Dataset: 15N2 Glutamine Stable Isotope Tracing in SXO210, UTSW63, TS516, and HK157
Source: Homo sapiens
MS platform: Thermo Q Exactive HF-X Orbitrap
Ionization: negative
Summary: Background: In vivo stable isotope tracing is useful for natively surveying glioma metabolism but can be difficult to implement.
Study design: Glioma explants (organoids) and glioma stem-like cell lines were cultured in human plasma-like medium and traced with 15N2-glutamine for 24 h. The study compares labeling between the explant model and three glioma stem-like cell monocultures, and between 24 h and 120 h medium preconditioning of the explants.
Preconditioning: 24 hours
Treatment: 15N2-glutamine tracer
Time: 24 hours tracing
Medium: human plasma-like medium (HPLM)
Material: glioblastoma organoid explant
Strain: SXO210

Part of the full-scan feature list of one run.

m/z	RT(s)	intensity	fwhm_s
247.072	135	2.2e5	8
184.991	135	2.2e5	8
264.124	135	1.8e5	10
229.144	135	1.7e5	24
272.150	135	1.5e5	9
491.156	135	1.5e5	16
237.077	135	1.4e5	7
142.051	135	1.3e5	80
300.490	135	1.0e5	71
582.341	135	9.7e4	14
500.278	136	6.1e5	10
257.006	136	4.9e5	6
462.299	136	3.9e5	10
234.064	136	3.8e5	10
554.346	136	3.3e5	13
313.129	136	3.0e5	8
556.325	136	3.0e5	11
133.087	136	3.0e5	6
179.035	136	2.5e5	8
519.149	136	1.8e5	14
213.077	136	1.7e5	30
299.259	136	1.6e5	17
325.093	136	1.5e5	9
450.299	136	1.5e5	8
269.212	136	1.4e5	16
494.325	136	1.4e5	8
573.328	136	1.2e5	18
352.188	136	1.2e5	11
139.040	136	9.4e4	6
71.014	136	7.9e4	30
157.050	137	6.4e5	15
164.035	137	5.0e5	15
123.056	137	4.8e5	6
478.294	137	4.4e5	9
436.283	137	3.7e5	8
452.278	137	3.6e5	6
391.285	137	3.5e5	10
95.025	137	3.5e5	5
462.257	137	3.3e5	7
466.330	137	2.7e5	7
